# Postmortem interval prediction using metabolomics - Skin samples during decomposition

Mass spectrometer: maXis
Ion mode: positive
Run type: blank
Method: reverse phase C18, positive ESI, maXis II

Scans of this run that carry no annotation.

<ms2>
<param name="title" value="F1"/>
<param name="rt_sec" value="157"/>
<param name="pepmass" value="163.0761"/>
<mz>105.0323 163.0771</mz>
<relInt>571 1000</relInt>
</ms2>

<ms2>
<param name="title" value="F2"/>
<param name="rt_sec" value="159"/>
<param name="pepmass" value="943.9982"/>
<mz>260.9680 351.8997 373.0940 499.1967 526.0709 545.9423 592.8012 750.8484 854.1002 943.9941</mz>
<relInt>54 71 57 46 47 64 54 49 54 1000</relInt>
</ms2>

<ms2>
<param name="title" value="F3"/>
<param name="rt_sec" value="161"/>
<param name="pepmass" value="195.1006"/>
<mz>172.9760</mz>
<relInt>1000</relInt>
</ms2>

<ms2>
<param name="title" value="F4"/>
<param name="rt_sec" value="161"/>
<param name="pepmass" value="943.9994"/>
<mz>252.8801 275.9839 426.0369 437.0895 480.3635 545.9135 545.9765 565.9028 846.9421 943.9938</mz>
<relInt>65 44 52 62 60 43 63 58 55 1000</relInt>
</ms2>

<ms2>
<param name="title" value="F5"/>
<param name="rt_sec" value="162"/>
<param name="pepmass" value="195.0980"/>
<mz>172.9835 177.0781 190.9870 195.0994</mz>
<relInt>142 189 94 1000</relInt>
</ms2>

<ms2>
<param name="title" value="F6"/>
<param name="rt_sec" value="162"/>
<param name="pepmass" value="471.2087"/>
<mz>105.0364 176.9942 233.0781 261.0320 261.1079 263.0836 308.0786 315.1128 322.2135 337.0993</mz>
<relInt>85 43 377 57 1000 115 48 55 40 79</relInt>
</ms2>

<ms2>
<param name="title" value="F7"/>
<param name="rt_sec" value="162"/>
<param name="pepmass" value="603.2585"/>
<mz>160.9331 261.0468 261.1091 337.1009 339.2098 365.1333 366.1400 367.1420 425.0603 435.1665</mz>
<relInt>85 84 212 268 106 1000 300 111 81 81</relInt>
</ms2>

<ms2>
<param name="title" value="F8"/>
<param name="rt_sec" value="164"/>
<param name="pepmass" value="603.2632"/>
<mz>149.0626 261.0868 261.1119 262.1158 323.0210 337.0955 337.1090 365.1388 366.1330 371.0808</mz>
<relInt>82 123 223 165 89 118 125 1000 71 76</relInt>
</ms2>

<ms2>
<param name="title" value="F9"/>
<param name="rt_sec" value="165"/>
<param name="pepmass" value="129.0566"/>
<mz>88.9557 101.0145 101.0550 102.0593 118.9440 129.0554</mz>
<relInt>205 134 878 197 213 1000</relInt>
</ms2>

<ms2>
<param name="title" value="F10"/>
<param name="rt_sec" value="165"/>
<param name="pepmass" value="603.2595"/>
<mz>211.0345 261.0463 261.1112 305.0312 309.0568 331.1695 337.1042 365.0467 365.1357 366.1353</mz>
<relInt>82 59 129 60 69 66 77 75 1000 360</relInt>
</ms2>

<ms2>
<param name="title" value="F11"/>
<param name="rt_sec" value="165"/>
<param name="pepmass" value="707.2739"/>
<mz>337.1021 364.9725 365.0786 365.1361 366.0956 366.1405 395.0552 409.0567 410.0427 472.0139</mz>
<relInt>74 57 148 1000 67 218 40 108 47 41</relInt>
</ms2>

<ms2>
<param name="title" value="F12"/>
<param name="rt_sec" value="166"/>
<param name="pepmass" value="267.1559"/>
<mz>149.0623 170.9664 207.0753 237.1349 246.0076 248.2415 249.1477 261.1155 265.1448 267.1554</mz>
<relInt>132 84 84 164 207 155 127 48 132 1000</relInt>
</ms2>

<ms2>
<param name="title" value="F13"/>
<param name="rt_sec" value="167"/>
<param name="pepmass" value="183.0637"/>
<mz>119.0822 121.0581 123.0702 131.9734 141.9510 159.9241 159.9694 165.0863 177.9808 183.0621</mz>
<relInt>46 35 34 34 34 34 184 37 54 1000</relInt>
</ms2>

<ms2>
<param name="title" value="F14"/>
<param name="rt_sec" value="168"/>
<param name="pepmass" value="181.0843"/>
<mz>113.9557 146.9897 151.1031 159.9601 165.0854 181.0821</mz>
<relInt>413 261 377 935 348 1000</relInt>
</ms2>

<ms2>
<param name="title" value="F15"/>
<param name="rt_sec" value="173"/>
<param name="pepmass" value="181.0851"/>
<mz>140.9635 153.1182 159.9446</mz>
<relInt>1000 875 839</relInt>
</ms2>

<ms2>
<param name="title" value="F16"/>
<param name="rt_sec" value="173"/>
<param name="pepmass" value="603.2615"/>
<mz>178.9976 261.0673 261.1135 262.1139 337.1027 338.1113 339.2381 365.1289 366.1425 408.0723</mz>
<relInt>160 183 478 165 440 249 195 1000 296 160</relInt>
</ms2>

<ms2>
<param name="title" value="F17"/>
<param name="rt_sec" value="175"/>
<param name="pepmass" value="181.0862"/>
<mz>83.0494 89.0565 101.0995 101.1387 107.0746 127.9628 136.0841 159.9738 163.1005 163.1335</mz>
<relInt>51 82 78 49 191 43 57 109 99 1000</relInt>
</ms2>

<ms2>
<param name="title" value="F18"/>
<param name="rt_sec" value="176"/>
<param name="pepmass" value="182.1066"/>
<mz>95.0901 111.1189 123.0778 141.9474 159.9700 164.1351 164.9080 177.9702</mz>
<relInt>291 139 152 180 332 1000 164 201</relInt>
</ms2>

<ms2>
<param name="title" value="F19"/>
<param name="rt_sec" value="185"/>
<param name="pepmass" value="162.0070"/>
<mz>89.0622 101.0946 105.0173 105.0373 107.0552 107.0745 129.0524 141.9683</mz>
<relInt>924 585 287 1000 363 456 363 105</relInt>
</ms2>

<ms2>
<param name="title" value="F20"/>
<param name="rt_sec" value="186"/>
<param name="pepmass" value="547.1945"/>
<mz>233.0196 233.0778 234.0866 337.1046 337.2109 338.1078 339.1066</mz>
<relInt>12 112 39 1000 13 180 14</relInt>
</ms2>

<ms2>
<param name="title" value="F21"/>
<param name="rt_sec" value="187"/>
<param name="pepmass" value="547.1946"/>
<mz>233.0774 234.0846 337.1060 338.1091 339.1075</mz>
<relInt>120 15 1000 122 24</relInt>
</ms2>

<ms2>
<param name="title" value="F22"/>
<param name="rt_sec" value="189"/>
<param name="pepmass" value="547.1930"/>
<mz>233.0798 234.0512 234.0853 337.1064 338.1074 339.1126 545.2019</mz>
<relInt>142 15 14 1000 232 40 10</relInt>
</ms2>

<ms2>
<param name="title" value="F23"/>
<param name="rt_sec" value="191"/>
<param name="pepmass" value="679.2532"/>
<mz>243.0972 336.9919 337.1045 338.1058 339.1186 365.0443 365.1365 366.0735 366.1435 367.1454</mz>
<relInt>12 13 509 138 15 46 1000 16 273 34</relInt>
</ms2>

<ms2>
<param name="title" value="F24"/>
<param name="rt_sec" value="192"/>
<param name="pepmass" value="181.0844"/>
<mz>105.0331 107.0711 120.0851 130.9583 134.0946 141.9623 159.9663 163.0378 167.0934 181.0837</mz>
<relInt>248 124 127 162 165 112 404 133 133 1000</relInt>
</ms2>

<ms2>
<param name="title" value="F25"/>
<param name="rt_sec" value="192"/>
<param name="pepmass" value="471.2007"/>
<mz>163.0672 164.9879 216.1088 233.0753 234.0876 261.1140 262.1121 269.0334 285.0351 325.1521</mz>
<relInt>60 97 62 323 62 1000 181 65 58 64</relInt>
</ms2>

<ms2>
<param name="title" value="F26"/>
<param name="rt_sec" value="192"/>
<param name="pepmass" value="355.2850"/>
<mz>149.0358 149.0555 171.0728 222.0490 223.0279 241.0732 326.9584 336.9939 353.1975 355.2835</mz>
<relInt>119 343 138 182 133 168 160 157 144 1000</relInt>
</ms2>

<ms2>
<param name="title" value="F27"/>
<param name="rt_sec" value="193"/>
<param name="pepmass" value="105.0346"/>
<mz>104.9763 105.0337</mz>
<relInt>132 1000</relInt>
</ms2>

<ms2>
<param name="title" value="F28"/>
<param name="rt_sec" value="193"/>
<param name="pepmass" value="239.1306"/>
<mz>105.0264 109.1002 119.0841 163.0775 193.0746 197.0193 209.9742 214.9234 221.1831 233.0611</mz>
<relInt>117 102 127 1000 123 110 102 83 95 83</relInt>
</ms2>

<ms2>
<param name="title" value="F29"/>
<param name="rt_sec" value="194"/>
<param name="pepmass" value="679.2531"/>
<mz>337.1041 338.0414 338.1092 339.1182 365.0122 365.1359 366.0713 366.1364 367.1479</mz>
<relInt>504 11 98 15 19 1000 18 194 23</relInt>
</ms2>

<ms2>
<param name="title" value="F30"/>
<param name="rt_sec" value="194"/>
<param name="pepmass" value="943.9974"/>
<mz>95.0117 302.9227 379.0064 487.0234 515.0789 563.1109 620.1164 633.2910 663.0692 943.9989</mz>
<relInt>117 66 66 108 82 71 89 63 65 1000</relInt>
</ms2>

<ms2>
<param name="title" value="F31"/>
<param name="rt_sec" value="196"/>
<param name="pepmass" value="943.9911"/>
<mz>146.9984 269.0516 313.0617 339.9436 373.0470 435.1225 522.9127 626.9802 631.0825 943.9963</mz>
<relInt>101 66 49 55 71 71 57 57 56 1000</relInt>
</ms2>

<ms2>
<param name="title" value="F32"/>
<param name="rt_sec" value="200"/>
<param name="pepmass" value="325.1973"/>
<mz>101.0593 141.1250 153.1192 163.0716 167.1530 191.1767 267.1264 277.2050 283.2613 306.0192</mz>
<relInt>723 710 697 1000 697 684 697 710 750 632</relInt>
</ms2>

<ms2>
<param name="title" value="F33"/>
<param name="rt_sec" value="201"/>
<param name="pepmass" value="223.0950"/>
<mz>131.8347 207.1040 213.0794</mz>
<relInt>867 800 1000</relInt>
</ms2>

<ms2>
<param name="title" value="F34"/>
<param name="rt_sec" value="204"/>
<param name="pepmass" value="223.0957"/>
<mz>105.0279 165.0937 172.9957 190.0212 196.1645 197.0637 199.0775 207.1494 223.0929</mz>
<relInt>168 141 168 94 208 225 171 131 1000</relInt>
</ms2>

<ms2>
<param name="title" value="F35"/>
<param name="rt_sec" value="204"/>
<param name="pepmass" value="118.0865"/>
<mz>83.0384 118.0838</mz>
<relInt>303 1000</relInt>
</ms2>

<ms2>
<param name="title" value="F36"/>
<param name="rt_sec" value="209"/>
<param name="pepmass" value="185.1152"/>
<mz>95.0193 99.0605 106.0407 145.1146 161.0534 163.1120 164.1193 170.0823 181.1330 185.1146</mz>
<relInt>131 166 76 66 92 337 66 55 76 1000</relInt>
</ms2>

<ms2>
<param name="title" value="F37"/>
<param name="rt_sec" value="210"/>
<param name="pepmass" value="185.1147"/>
<mz>99.0603 123.1217 126.0652 127.0833 163.1100 179.0883 181.1221 181.9432 185.1147</mz>
<relInt>93 78 62 66 324 62 110 99 1000</relInt>
</ms2>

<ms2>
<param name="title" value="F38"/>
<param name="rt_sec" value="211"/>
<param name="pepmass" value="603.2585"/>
<mz>160.9956 243.0786 261.1096 262.1215 336.9886 337.1038 338.1238 365.0431 365.0704 365.1376</mz>
<relInt>169 122 481 144 118 305 158 120 127 1000</relInt>
</ms2>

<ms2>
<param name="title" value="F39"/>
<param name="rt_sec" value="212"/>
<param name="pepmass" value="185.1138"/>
<mz>83.0833 128.9555 144.0766 145.9324 163.1170 179.0211 180.0051 181.1209 181.1444 185.1171</mz>
<relInt>65 72 106 75 402 99 100 88 85 1000</relInt>
</ms2>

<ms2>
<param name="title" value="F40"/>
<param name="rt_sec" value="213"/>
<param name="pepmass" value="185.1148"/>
<mz>121.1040 127.0888 144.1421 145.0755 145.1089 163.1175 167.0988 181.1070 181.1270 185.1112</mz>
<relInt>170 176 214 147 135 712 147 147 484 1000</relInt>
</ms2>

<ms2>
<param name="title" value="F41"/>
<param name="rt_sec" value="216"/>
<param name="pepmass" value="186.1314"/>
<mz>93.0385 98.9411 105.0328 120.9891 144.1383 145.0916 163.1158 169.0830 181.0365 181.1277</mz>
<relInt>153 151 164 110 137 127 1000 139 145 411</relInt>
</ms2>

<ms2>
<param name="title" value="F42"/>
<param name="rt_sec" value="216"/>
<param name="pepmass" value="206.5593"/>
<mz>95.0865 105.0339 106.0364 162.0124 167.0194 188.1142 198.0163 204.0502 204.9496</mz>
<relInt>248 1000 78 215 182 194 54 273 219</relInt>
</ms2>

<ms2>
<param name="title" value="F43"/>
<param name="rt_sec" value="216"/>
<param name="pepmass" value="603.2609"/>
<mz>101.0635 146.0208 155.0900 234.0509 261.1065 262.1150 292.1523 337.1026 365.1387 366.1315</mz>
<relInt>83 78 121 74 243 107 121 444 1000 365</relInt>
</ms2>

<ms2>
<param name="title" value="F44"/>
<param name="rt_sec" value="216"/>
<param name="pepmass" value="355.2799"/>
<mz>105.0128 177.0922 186.1038 225.0463 241.1092 268.1570 285.1421 353.0915 353.1815 355.2828</mz>
<relInt>185 107 114 107 102 114 86 127 175 1000</relInt>
</ms2>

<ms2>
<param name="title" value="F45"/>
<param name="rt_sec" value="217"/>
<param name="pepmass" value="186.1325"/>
<mz>127.0921 149.1333 163.0988 163.1171 164.1085 167.1107 167.1457 181.0539 181.1258 181.9661</mz>
<relInt>117 148 390 1000 390 231 166 114 359 197</relInt>
</ms2>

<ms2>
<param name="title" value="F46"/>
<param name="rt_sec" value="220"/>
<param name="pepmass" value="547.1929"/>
<mz>233.0814 234.0788 282.9911 337.1042 338.0242 338.0667 338.1068 339.1094</mz>
<relInt>150 11 14 1000 15 38 183 40</relInt>
</ms2>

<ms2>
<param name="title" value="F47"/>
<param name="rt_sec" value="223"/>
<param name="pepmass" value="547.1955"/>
<mz>233.0797 234.0545 234.0891 336.9783 337.1047 338.0003 338.0680 338.1094 339.1170</mz>
<relInt>134 13 31 10 1000 17 25 213 21</relInt>
</ms2>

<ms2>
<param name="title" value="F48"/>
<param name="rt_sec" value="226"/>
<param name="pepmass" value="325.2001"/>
<mz>93.0745 137.0056 150.1330 163.1428 167.9951 216.0683 243.0270 283.2752 300.0059 323.1839</mz>
<relInt>886 684 696 519 418 557 557 1000 607 481</relInt>
</ms2>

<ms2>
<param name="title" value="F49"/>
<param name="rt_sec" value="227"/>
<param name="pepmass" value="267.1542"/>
<mz>156.9651 157.1239 173.0958 201.0083 222.1884 252.0789 258.8724 261.0982 263.1170 267.1549</mz>
<relInt>103 126 73 105 71 101 109 84 86 1000</relInt>
</ms2>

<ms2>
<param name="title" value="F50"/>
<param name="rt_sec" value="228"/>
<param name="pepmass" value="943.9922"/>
<mz>153.0790 211.1211 255.0435 337.1064 407.0474 461.1137 669.3602 732.0490 845.0034 943.9994</mz>
<relInt>71 74 115 90 66 64 76 68 61 1000</relInt>
</ms2>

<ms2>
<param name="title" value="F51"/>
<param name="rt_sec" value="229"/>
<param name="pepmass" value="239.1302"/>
<mz>83.0685 105.0350 117.0954 122.0617 163.0492 163.0756 164.0773 174.9996 221.1209 235.0820</mz>
<relInt>97 253 84 90 174 1000 94 66 76 82</relInt>
</ms2>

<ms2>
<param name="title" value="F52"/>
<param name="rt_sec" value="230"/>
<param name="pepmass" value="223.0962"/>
<mz>114.0633 136.9261 163.0786 205.1355 206.0917 206.1452 223.0954</mz>
<relInt>231 264 269 171 250 213 1000</relInt>
</ms2>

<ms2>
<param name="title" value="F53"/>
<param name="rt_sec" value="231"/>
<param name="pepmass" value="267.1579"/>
<mz>105.0361 157.0069 167.1383 175.0054 186.9570 192.1443 239.1256 246.0432 249.1341 267.1542</mz>
<relInt>138 148 75 124 84 105 117 80 204 1000</relInt>
</ms2>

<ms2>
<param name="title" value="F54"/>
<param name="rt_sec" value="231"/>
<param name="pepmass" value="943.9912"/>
<mz>219.1288 238.1266 290.0090 318.9222 355.4176 391.0709 402.8863 431.2555 601.2524 943.9877</mz>
<relInt>109 75 93 116 104 123 88 95 111 1000</relInt>
</ms2>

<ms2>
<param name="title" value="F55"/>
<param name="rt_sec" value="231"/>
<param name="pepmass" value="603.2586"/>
<mz>160.9752 261.1008 328.9870 337.1068 339.2310 365.1392 366.1406 374.1292 409.0429 409.0777</mz>
<relInt>173 837 192 285 256 1000 453 181 243 205</relInt>
</ms2>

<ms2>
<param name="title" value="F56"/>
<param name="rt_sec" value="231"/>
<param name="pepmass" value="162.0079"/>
<mz>101.1010 105.0300</mz>
<relInt>333 1000</relInt>
</ms2>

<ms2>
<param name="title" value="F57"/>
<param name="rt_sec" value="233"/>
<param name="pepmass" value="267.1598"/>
<mz>125.1078 174.9896 197.0142 197.1194 226.0879 251.1932 259.0547 263.0785 265.1207 267.1559</mz>
<relInt>205 147 147 128 120 125 135 120 128 1000</relInt>
</ms2>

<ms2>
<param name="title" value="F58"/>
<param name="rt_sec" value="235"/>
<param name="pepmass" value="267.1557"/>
<mz>105.0319 155.1127 183.0951 221.0476 249.1122 249.1324 261.1118 265.2467</mz>
<relInt>447 509 518 421 439 1000 369 693</relInt>
</ms2>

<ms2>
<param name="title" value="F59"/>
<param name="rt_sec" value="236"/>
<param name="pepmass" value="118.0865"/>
<mz>118.0440 118.0867 118.3424</mz>
<relInt>246 1000 80</relInt>
</ms2>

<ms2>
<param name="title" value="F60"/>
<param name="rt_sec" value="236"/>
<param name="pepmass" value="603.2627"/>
<mz>261.1095 262.1151 291.1552 337.1118 365.0595 365.1367 366.1422 367.1462 409.0645 563.1631</mz>
<relInt>177 99 59 145 54 1000 283 68 52 52</relInt>
</ms2>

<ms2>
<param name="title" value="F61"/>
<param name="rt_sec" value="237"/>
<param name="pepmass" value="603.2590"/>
<mz>261.1080 315.0769 319.2252 337.1052 365.0727 365.1334 366.1433 409.0703 428.0303 567.1362</mz>
<relInt>365 76 56 245 148 1000 135 93 62 59</relInt>
</ms2>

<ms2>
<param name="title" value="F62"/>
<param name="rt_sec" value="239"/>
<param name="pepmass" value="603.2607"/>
<mz>160.9926 261.0568 261.1069 262.1118 314.1575 337.1017 365.0653 365.1340 366.1165 366.1445</mz>
<relInt>103 137 317 182 86 174 89 1000 278 214</relInt>
</ms2>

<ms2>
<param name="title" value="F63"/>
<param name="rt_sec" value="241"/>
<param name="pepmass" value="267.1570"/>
<mz>95.0545 95.0854 175.1176 194.9760 208.2057 213.7571 249.1545 249.1883 265.2463 267.1554</mz>
<relInt>217 181 181 188 230 159 217 159 139 1000</relInt>
</ms2>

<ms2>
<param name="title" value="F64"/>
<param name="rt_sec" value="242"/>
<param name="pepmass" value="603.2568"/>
<mz>88.0581 260.9771 261.1084 262.1163 337.1094 339.2149 365.1334 366.1353 367.1645 408.0634</mz>
<relInt>35 32 160 39 49 47 1000 168 37 35</relInt>
</ms2>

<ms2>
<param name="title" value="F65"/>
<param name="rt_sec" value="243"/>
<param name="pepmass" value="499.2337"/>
<mz>197.0150 261.1146 262.1111 263.1043 267.0513 269.0734 305.0006 337.0913 338.1059 497.1541</mz>
<relInt>121 1000 200 79 95 85 82 234 123 85</relInt>
</ms2>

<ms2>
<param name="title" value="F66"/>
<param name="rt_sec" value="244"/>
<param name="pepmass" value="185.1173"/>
<mz>105.0297 117.0755 144.1412 156.1138 163.0076 163.1165 167.1012 180.0064 180.0289 185.1196</mz>
<relInt>119 141 143 108 126 316 239 117 112 1000</relInt>
</ms2>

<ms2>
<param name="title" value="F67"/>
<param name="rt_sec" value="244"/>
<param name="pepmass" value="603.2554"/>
<mz>261.1166 288.9674 292.1534 319.1875 338.1009 365.0413 365.1381 366.1378 396.9645 595.1004</mz>
<relInt>217 52 35 40 47 37 1000 201 43 36</relInt>
</ms2>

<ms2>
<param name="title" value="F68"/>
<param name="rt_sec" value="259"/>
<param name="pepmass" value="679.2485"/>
<mz>243.0988 336.9848 337.1046 338.1066 339.1145 365.0453 365.1349 366.1382 367.1402</mz>
<relInt>10 10 549 89 14 35 1000 305 30</relInt>
</ms2>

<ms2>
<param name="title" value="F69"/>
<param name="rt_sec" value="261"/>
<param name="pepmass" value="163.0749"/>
<mz>89.0571 91.0556 105.0336 106.0207 106.0381 163.0715</mz>
<relInt>41 136 677 252 116 1000</relInt>
</ms2>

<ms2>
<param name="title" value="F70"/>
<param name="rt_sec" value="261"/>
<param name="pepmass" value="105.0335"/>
<mz>105.0342 105.0703</mz>
<relInt>1000 125</relInt>
</ms2>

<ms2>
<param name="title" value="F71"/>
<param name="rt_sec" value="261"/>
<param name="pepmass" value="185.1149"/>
<mz>105.0311 109.0643 125.0666 132.9546 144.9901 145.0301 145.1198 161.9425 181.1284 185.1129</mz>
<relInt>183 258 240 172 179 211 591 158 172 1000</relInt>
</ms2>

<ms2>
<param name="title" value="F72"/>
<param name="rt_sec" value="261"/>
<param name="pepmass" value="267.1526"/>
<mz>85.1067 135.1007 163.1121 191.1159 231.1959 249.1481 251.1755 265.1347 265.2526</mz>
<relInt>903 495 527 290 667 1000 495 699 656</relInt>
</ms2>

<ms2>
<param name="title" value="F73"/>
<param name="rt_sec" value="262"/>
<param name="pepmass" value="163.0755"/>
<mz>105.0373 163.0724</mz>
<relInt>720 1000</relInt>
</ms2>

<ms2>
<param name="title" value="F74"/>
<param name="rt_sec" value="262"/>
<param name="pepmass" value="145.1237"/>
<mz>103.0661 115.0785 117.0922 136.9996 145.1217</mz>
<relInt>144 156 84 68 1000</relInt>
</ms2>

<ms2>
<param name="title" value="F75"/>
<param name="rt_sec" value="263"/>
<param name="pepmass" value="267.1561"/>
<mz>182.9937 209.0227 221.0818 237.1012 249.1295 250.1557 252.9198 265.2636 267.1530</mz>
<relInt>86 101 122 133 103 110 61 108 1000</relInt>
</ms2>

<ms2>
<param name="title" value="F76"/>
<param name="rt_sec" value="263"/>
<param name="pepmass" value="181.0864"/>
<mz>113.9659 159.9734 163.0756 163.1290 165.1667 175.9018 176.0657 177.9876</mz>
<relInt>695 400 410 1000 391 171 590 534</relInt>
</ms2>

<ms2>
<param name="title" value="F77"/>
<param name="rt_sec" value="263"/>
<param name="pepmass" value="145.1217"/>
<mz>98.0578 104.0707 105.0338 122.0229 137.0148 145.1251</mz>
<relInt>234 183 129 166 160 1000</relInt>
</ms2>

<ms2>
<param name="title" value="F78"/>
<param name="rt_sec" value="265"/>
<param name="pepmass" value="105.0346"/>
<mz>104.0202 105.0325</mz>
<relInt>109 1000</relInt>
</ms2>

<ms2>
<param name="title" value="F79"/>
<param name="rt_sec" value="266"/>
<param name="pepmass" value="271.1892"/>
<mz>103.0618 121.0638 133.1013 152.0077 229.2226 235.1930 247.0760 247.2438 261.1211 271.1902</mz>
<relInt>119 83 104 19 105 94 82 90 44 1000</relInt>
</ms2>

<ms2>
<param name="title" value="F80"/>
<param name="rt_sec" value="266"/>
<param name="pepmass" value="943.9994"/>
<mz>289.1811 337.1096 361.2220 365.1255 450.0005 525.2568 595.1995 663.3160 731.1659 943.9960</mz>
<relInt>129 65 77 76 62 62 67 88 67 1000</relInt>
</ms2>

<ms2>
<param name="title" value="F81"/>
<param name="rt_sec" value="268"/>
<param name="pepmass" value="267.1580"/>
<mz>130.1355 153.0926 177.0340 181.1637 183.0853 192.1584 244.1433 251.2080 263.0598</mz>
<relInt>787 819 852 967 721 492 197 639 1000</relInt>
</ms2>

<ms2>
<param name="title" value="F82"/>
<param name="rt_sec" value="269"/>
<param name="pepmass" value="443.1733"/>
<mz>163.0780 232.9739 233.0819 234.0314 234.0862 255.0896 315.1942 337.0770 395.1417 416.2506</mz>
<relInt>65 73 1000 60 113 64 65 68 58 67</relInt>
</ms2>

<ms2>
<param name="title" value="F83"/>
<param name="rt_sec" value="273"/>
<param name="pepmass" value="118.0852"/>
<mz>90.0612 106.3814 118.0824</mz>
<relInt>189 62 1000</relInt>
</ms2>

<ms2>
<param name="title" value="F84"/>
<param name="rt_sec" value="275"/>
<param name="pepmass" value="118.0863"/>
<mz>117.0534 117.1071 118.0559 118.0860</mz>
<relInt>189 191 103 1000</relInt>
</ms2>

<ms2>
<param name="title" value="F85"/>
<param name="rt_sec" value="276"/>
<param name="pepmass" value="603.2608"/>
<mz>261.1054 291.1600 292.1260 337.1010 338.1093 365.1332 366.1104 366.1461 386.9700 389.0877</mz>
<relInt>260 161 115 104 84 1000 110 75 86 80</relInt>
</ms2>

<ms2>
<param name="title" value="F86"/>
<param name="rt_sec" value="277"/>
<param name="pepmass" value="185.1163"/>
<mz>105.0287 125.0696 127.1137 155.9780 163.1146 163.9667 167.0914 181.9499</mz>
<relInt>1000 315 357 399 637 262 387 292</relInt>
</ms2>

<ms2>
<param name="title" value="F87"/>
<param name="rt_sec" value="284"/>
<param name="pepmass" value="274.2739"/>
<mz>117.8853 155.0962 183.1735 213.0854 230.2472 256.2428 274.2702</mz>
<relInt>62 74 66 81 74 57 1000</relInt>
</ms2>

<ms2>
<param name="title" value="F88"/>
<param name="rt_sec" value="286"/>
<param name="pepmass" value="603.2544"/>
<mz>149.0656 160.9987 249.0343 260.0741 261.1097 322.1710 337.1026 365.0824 365.1370 366.1444</mz>
<relInt>74 98 77 86 428 77 91 138 1000 172</relInt>
</ms2>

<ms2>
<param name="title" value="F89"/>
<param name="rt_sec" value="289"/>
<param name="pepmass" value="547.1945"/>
<mz>115.9593 133.9692 233.0761 234.0843 268.9024 320.9185 337.1056 338.1081 339.0974</mz>
<relInt>18 10 185 22 10 10 1000 150 29</relInt>
</ms2>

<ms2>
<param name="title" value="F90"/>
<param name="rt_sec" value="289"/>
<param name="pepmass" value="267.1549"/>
<mz>121.0758 141.1667 233.1191 247.2409 263.0851 263.9732 265.0177</mz>
<relInt>1000 467 650 750 817 866 566</relInt>
</ms2>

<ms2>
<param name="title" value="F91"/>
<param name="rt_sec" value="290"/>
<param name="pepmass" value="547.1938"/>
<mz>233.0804 234.0824 337.0129 337.1039 338.1091 339.0522 339.1136 365.1357 481.2859 538.0024</mz>
<relInt>158 34 22 1000 258 17 40 16 15 15</relInt>
</ms2>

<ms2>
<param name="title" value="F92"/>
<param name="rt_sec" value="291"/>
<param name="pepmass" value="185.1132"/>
<mz>116.9737 130.1261 159.1027 169.0742 185.1166</mz>
<relInt>163 151 79 90 1000</relInt>
</ms2>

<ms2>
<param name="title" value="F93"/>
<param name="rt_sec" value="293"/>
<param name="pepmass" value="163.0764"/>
<mz>83.0816 89.0469 101.0999 104.9966 105.0362 107.0538 163.0730</mz>
<relInt>53 85 87 56 188 51 1000</relInt>
</ms2>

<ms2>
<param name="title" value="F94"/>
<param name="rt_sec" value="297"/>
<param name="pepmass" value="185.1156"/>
<mz>105.0245 108.9240 157.0765 163.1028 180.0198 185.1145</mz>
<relInt>151 55 55 190 30 1000</relInt>
</ms2>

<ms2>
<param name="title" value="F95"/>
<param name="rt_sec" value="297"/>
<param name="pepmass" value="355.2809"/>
<mz>149.0570 157.0764 235.1379 279.2382 333.0587 350.3392 353.1173 353.2580 353.2893 355.2798</mz>
<relInt>248 395 286 219 248 243 338 248 200 1000</relInt>
</ms2>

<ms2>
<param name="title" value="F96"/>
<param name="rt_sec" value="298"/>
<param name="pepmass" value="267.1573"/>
<mz>109.1039 202.9972 221.1088 233.1548 249.1350 249.1524 267.1558</mz>
<relInt>176 119 208 125 158 149 1000</relInt>
</ms2>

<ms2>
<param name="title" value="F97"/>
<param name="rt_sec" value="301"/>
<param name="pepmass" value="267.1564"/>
<mz>97.1032 137.1002 149.1327 181.1645 215.0219 226.0822 243.0762 249.1516 251.2049 267.1559</mz>
<relInt>137 94 68 74 74 84 139 70 185 1000</relInt>
</ms2>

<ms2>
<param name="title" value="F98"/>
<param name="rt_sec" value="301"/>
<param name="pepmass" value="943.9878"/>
<mz>337.0963 341.9916 369.0406 424.9435 597.0543 599.2358 613.2829 628.2727 657.9454 943.9995</mz>
<relInt>105 113 123 107 95 105 99 93 111 1000</relInt>
</ms2>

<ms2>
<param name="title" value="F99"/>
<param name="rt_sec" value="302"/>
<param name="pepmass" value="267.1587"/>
<mz>96.9875 183.1022 197.0118 199.1116 215.0268 249.2225 250.1563 257.0532 263.0593</mz>
<relInt>167 590 1000 526 564 449 590 462 692</relInt>
</ms2>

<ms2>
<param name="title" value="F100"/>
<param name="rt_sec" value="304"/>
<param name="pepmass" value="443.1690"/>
<mz>105.0412 203.0567 232.9680 233.0352 233.0793 234.0866 261.0887 358.1573 362.2808 417.1971</mz>
<relInt>127 83 77 236 1000 159 66 69 76 79</relInt>
</ms2>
